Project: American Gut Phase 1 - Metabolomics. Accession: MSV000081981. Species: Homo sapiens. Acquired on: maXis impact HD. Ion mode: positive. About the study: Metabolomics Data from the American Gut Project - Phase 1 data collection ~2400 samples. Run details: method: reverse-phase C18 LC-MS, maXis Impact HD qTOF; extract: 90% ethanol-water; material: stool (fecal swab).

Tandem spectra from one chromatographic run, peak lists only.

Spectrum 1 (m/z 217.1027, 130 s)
127.9755:83 134.8867:49 174.0078:68 193.0065:99 193.0424:102 204.9958:102 217.1024:999

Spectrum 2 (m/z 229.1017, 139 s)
96.0420:73 146.9558:117 163.9364:123 163.9625:73 171.0585:85 186.9522:247 204.9597:51 207.0310:92 209.9676:117 211.1256:82 218.9354:85 224.9992:114 229.1030:999

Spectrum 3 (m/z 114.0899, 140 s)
79.0533:54 90.9450:121 100.9404:30 108.9570:40 114.0897:999

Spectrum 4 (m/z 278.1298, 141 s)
259.1148:999 260.1162:107 261.1181:45 278.1294:310

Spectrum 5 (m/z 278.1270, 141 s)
259.1135:999 260.1201:162 278.1282:376

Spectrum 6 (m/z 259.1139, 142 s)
218.9750:57 225.0406:62 234.9042:52 236.9828:49 259.1135:999

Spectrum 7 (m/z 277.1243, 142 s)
259.1129:348 260.1175:45 277.1240:999

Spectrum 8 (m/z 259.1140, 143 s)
153.0533:42 243.0694:47 253.0569:36 256.0054:49 259.1120:999

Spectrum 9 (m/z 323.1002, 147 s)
145.0153:41 189.0331:44 207.0511:117 233.0722:160 251.0810:48 277.0942:999 278.1000:82 295.1071:100 323.0983:107

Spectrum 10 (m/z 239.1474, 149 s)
89.0585:999 133.0844:965 134.0881:61 151.0962:161 177.1105:234 195.1212:116 239.1467:914

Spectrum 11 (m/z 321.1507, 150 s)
303.1396:409 304.1426:33 321.1504:999

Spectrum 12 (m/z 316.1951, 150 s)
87.0424:999 89.0571:52 95.0503:44 131.0688:43 157.0821:54 175.0946:685 176.0973:64 263.1465:738 264.1507:110 281.1557:90 316.1939:60

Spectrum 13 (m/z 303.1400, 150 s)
125.0707:23 130.0715:23 165.9713:20 202.9926:33 209.9729:23 226.8901:20 235.2062:18 240.1458:19 272.3209:42 288.0620:31 301.1115:19 301.1968:36 303.1394:999

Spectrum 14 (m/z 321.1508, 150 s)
303.1402:432 304.1431:47 321.1513:999

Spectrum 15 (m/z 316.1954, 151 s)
87.0432:999 88.0436:47 89.0577:49 131.0686:102 175.0948:667 188.1225:41 245.1340:46 263.1483:697 264.1548:75 281.1604:100

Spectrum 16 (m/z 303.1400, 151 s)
85.0521:42 89.0502:27 107.0689:20 111.0460:24 166.9425:22 173.9895:19 178.0065:24 197.9520:20 210.0704:26 212.9811:25 215.9696:22 217.0182:33 236.0689:18 277.1162:19 278.9876:30 296.9422:22 301.1221:20 303.1391:999

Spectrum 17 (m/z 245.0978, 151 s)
84.0780:90 86.0936:97 130.0505:83 148.0806:83 176.9310:73 194.9793:114 204.1252:76 226.1125:97 243.1370:55 245.0993:999

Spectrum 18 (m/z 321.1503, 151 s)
303.1391:390 304.1418:23 319.1341:31 321.1503:999

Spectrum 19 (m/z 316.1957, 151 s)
87.0426:999 131.0676:117 175.0947:512 176.1013:69 202.0434:45 219.1211:88 245.1364:49 263.1488:565 281.1546:61 282.1567:47 316.1982:50

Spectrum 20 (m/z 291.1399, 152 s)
108.0714:100 169.0414:76 194.0577:79 221.1036:79 249.0413:46 259.1165:625 260.1204:162 260.7123:46 261.1215:81 269.0211:68 285.0583:60 289.1570:95 291.1426:999

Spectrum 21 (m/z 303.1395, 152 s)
133.9702:41 155.0734:23 173.0932:39 194.9508:31 208.0334:42 209.0529:25 245.0390:36 255.0166:32 258.1690:28 272.0459:27 280.9045:25 301.0385:20 301.1266:54 301.1870:25 303.1398:999

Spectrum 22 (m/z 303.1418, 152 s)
112.0824:31 116.9836:40 173.0461:23 173.0745:27 211.0521:41 217.0914:29 217.1461:34 254.9257:29 259.1085:41 265.9788:42 268.0245:34 268.0679:22 273.0984:29 303.1409:999

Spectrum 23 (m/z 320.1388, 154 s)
83.0850:34 141.0002:42 275.1089:260 276.1143:61 285.9561:36 303.1398:175 318.3768:38 320.1398:999

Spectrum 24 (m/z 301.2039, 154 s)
89.0582:297 133.0839:295 177.1102:146 283.1732:999 284.1772:128

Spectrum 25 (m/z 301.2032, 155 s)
89.0583:250 133.0847:239 177.1103:126 283.1736:999 284.1775:125

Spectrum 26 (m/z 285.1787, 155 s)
89.0584:999 90.0616:100 133.0843:711 134.0872:222 177.1098:135 178.1138:140 195.1228:79 239.1482:71 240.1593:61 283.1743:432 285.1775:63

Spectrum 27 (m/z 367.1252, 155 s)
163.0243:58 189.0412:182 233.0690:162 251.0813:154 277.0911:230 321.0813:63 321.1210:938 322.1295:122 323.1342:64 347.1657:444 348.1685:49 365.1196:49 365.1763:999

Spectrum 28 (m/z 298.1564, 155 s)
89.0580:366 103.0370:151 133.0844:333 177.1100:167 251.1469:48 283.1732:999

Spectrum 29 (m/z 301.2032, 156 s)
89.0584:270 133.0843:249 177.1102:142 283.1729:999 284.1774:129

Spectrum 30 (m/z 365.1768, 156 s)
87.0420:19 225.0592:20 277.0931:22 321.1201:129 347.1658:444 348.1686:44 349.1780:22 365.1767:999

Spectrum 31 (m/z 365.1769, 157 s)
145.0136:17 163.0229:14 251.0792:13 277.0992:18 321.1190:41 347.1677:281 348.1688:45 363.1604:26 365.1772:999

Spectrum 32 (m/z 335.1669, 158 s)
89.0582:23 103.0365:19 115.0073:53 120.0779:26 252.9156:22 253.9858:26 259.9723:22 275.1066:128 284.8378:25 299.1548:39 302.1566:32 303.0811:28 303.1417:432 304.1354:52 311.1567:23 332.3584:21 333.1137:410 335.1652:999

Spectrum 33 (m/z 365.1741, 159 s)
132.0450:23 172.0992:37 192.0036:25 198.9584:26 209.1595:25 241.1110:25 257.2414:25 273.9814:43 321.1111:27 323.1666:31 327.9901:24 333.1532:32 345.2091:29 347.1656:466 348.1683:81 351.3147:28 363.1681:173 365.1776:999

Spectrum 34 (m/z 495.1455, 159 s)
88.0454:83 89.0587:83 133.1015:78 142.9358:76 208.0543:73 250.0276:97 258.0077:73 283.1805:68 305.1500:104 320.1418:65 323.9193:73 351.0012:68 427.5120:68 435.2061:107 479.1784:78 492.2500:112 493.1571:78 495.1476:999

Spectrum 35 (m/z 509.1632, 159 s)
133.0821:75 143.0332:70 156.0692:70 185.1321:65 256.8857:65 299.1180:70 323.1006:60 355.1337:68 388.9935:65 393.0640:60 450.5394:91 461.0211:78 491.1968:73 494.2623:101 495.0690:68 506.0781:81 507.1711:174 509.1627:999

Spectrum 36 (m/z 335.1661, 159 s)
81.0312:54 83.0842:42 103.0717:47 157.1243:37 186.0726:41 191.0647:39 209.1273:50 212.9517:34 217.0807:36 254.0324:41 254.1021:44 276.1149:49 303.1371:149 307.0298:39 332.9208:42 333.1129:55 333.1581:57 335.1645:999

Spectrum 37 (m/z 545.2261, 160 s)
87.0449:84 205.1279:127 207.0571:137 210.1292:84 219.1438:107 259.0951:141 293.0676:101 327.1007:87 393.2080:114 398.2387:90 402.1023:87 426.4980:87 501.2311:104 523.0276:111 527.1115:94 529.2932:124 543.2169:127 545.2286:999

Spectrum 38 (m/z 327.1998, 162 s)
89.0585:999 90.0618:46 133.0840:970 134.0869:74 177.1104:385 221.1368:76 239.1489:76 283.1725:60 327.2004:956

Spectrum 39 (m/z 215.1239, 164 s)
97.9913:55 118.9164:40 133.0136:40 139.0749:47 149.0978:78 175.1095:40 186.0725:47 202.0209:44 215.1251:999

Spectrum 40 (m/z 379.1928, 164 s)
319.1339:205 347.1697:60 377.1425:999 379.1943:380

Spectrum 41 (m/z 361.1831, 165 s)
130.0598:148 131.0763:159 133.0851:153 201.0164:119 201.1175:159 271.1624:182 288.0845:165 292.9886:148 303.1412:346 305.1521:397 316.0505:176 319.2014:125 334.2547:148 342.1922:131 344.1848:244 350.0959:216 359.1604:148 361.1837:999

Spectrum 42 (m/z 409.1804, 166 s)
407.1881:999 409.1820:448

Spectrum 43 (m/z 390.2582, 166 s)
89.0583:339 133.0842:326 177.1104:164 205.0884:40 221.1366:50 371.2262:999 372.2296:195 388.2531:160

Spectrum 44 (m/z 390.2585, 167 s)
89.0584:384 133.0842:390 177.1106:191 221.1364:43 371.2261:999 372.2294:207 373.2320:43 388.2527:158

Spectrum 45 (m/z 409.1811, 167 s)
349.1816:74 407.1880:999 409.1846:208

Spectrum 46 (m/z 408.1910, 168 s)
349.1821:646 350.1859:92 408.1910:999

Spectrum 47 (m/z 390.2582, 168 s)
89.0583:367 133.0841:344 177.1101:166 371.2260:999 372.2295:213 388.2530:169

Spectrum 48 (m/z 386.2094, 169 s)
87.0422:64 89.0586:489 103.0369:262 131.0680:65 133.0840:592 147.0645:56 177.1096:371 191.0886:53 221.1355:66 283.1747:94 327.2058:44 371.2257:999 372.2308:91

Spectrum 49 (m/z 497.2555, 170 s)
177.0839:11 178.9550:12 183.0969:14 233.0639:21 273.8558:11 273.9900:11 279.1292:13 287.1638:13 417.3123:13 437.2299:21 453.1985:18 456.2772:26 471.5307:12 479.2466:165 480.2436:24 481.2554:34 495.2381:69 497.2576:999

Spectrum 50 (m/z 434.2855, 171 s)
89.0583:335 133.0840:381 177.1101:197 221.1370:62 227.1029:40 415.2527:999 416.2555:198 417.2587:50 432.2794:297

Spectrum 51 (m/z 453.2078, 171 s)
451.2136:999 453.2096:685

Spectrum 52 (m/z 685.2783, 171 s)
89.0582:141 133.0846:218 156.0092:98 177.1102:94 271.0293:90 415.2527:999 416.2558:203

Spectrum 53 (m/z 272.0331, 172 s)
92.0482:166 108.0428:170 116.0260:42 156.0093:999 157.0120:69 272.0306:52

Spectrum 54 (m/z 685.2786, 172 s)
89.0583:168 133.0845:284 156.0092:83 177.1099:97 271.0314:133 415.2529:999 416.2552:218

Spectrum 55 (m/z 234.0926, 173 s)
104.0287:64 126.0457:66 132.0442:70 139.0533:66 146.0383:175 147.0361:64 151.0603:70 152.0582:56 159.0446:161 160.0424:58 161.0636:113 163.0237:56 168.0521:68 181.0647:72 182.0538:62 183.0795:103 205.0910:167 234.0926:999

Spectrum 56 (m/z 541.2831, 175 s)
119.9167:16 133.0850:19 191.8504:17 275.0372:21 318.9925:16 331.8223:16 395.4759:16 473.2179:20 495.1839:15 497.2325:20 499.2192:15 500.3210:17 500.9482:28 523.2737:271 524.2720:33 525.2764:22 539.2671:85 541.2834:999

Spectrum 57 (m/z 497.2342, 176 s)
495.2416:999 497.2349:700

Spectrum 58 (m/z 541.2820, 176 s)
132.0901:39 187.0287:35 189.0399:138 198.9405:33 233.0648:43 277.0932:57 453.2003:142 454.2042:44 457.6762:43 481.2679:158 497.2276:599 498.2321:191 499.2276:59 523.2185:42 523.2736:225 524.2723:44 539.2668:154 541.2816:999

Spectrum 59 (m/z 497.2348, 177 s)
495.2409:999 497.2356:370

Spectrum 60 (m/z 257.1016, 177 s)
89.0582:241 116.0171:193 116.9621:198 132.0305:183 138.0315:241 139.0504:275 147.0366:526 148.0387:212 159.9794:265 160.9873:183 182.0731:280 189.0461:178 191.0491:198 204.0703:400 205.0182:540 233.0624:212 249.0298:285 257.1040:999

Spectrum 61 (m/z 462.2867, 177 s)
87.0423:52 89.0584:921 90.0616:94 133.0842:999 134.0878:152 177.1099:471 178.1137:116 221.1363:106 265.1622:63 459.2787:399 460.2833:332

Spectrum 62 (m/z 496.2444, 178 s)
437.2348:430 438.2386:72 496.2437:999

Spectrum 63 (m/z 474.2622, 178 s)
87.0424:44 89.0584:420 103.0376:104 133.0845:428 177.1100:213 221.1364:74 265.1628:41 459.2786:999 460.2836:148

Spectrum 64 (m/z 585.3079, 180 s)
189.0435:51 233.0633:76 251.0792:67 271.1301:98 272.1348:88 277.0919:95 301.1130:39 390.7407:41 391.0874:41 391.1638:40 437.2612:51 525.2904:59 541.2495:448 542.2554:152 567.2990:304 568.2882:65 583.2932:206 585.3068:999

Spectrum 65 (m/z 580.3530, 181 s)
87.0421:340 89.0578:433 145.0163:105 189.0451:110 249.1168:144 271.1286:838 327.2028:119 400.4729:108 410.1847:105 503.3219:215 525.2850:209 527.3085:286 541.2554:170 545.3077:150 567.3115:190 577.3389:116 578.3339:164 580.3558:999

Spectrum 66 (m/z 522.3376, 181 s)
89.0584:415 133.0843:431 177.1104:225 221.1369:72 265.1613:43 503.3053:999 504.3090:223 505.3094:43 520.3322:914 522.3362:45

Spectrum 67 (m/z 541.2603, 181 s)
539.2673:999 541.2621:825

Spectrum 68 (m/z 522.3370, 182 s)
89.0584:438 133.0843:432 177.1105:209 221.1372:79 503.3061:999 504.3086:234 505.3109:42 520.3322:931 522.3376:55

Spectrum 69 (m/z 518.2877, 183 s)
89.0583:433 103.0377:153 133.0844:480 177.1105:243 221.1360:86 503.3055:999 504.3091:165

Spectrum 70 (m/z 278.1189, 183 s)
89.0119:69 138.0327:62 139.0500:137 140.9211:62 152.0590:66 160.0424:135 168.0556:274 171.0344:61 174.0722:139 175.0691:75 181.0629:96 183.0792:62 205.0941:94 233.0691:66 234.0842:71 247.0513:68 249.1094:71 278.1172:999

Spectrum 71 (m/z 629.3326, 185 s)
207.0525:33 307.0330:33 309.1148:32 467.3165:38 483.0732:30 495.5456:33 497.2337:30 500.5839:26 555.2545:29 585.2931:52 611.3253:166 612.3311:44 613.3389:49 626.3093:45 626.4122:27 626.7917:32 627.3246:172 629.3329:999

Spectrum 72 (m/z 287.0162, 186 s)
89.0569:67 92.0471:177 93.0518:45 108.0425:256 109.0458:46 132.0119:42 156.0091:999 157.0128:169 158.0076:68 285.0188:157 287.0157:363

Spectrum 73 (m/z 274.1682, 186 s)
80.0559:63 81.0577:99 83.0878:71 89.0588:999 102.0691:81 111.0720:61 124.0798:193 133.0826:569 137.0566:69 146.0930:59 164.1016:91 167.9946:57 177.1086:320 211.0972:73 269.9913:69 270.9790:73 272.2534:81 274.1702:128

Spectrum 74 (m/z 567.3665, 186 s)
89.0584:432 133.0842:468 134.0876:46 177.1105:221 221.1367:68 547.3322:766 548.3355:285 549.3401:73 564.3593:999 565.3616:458
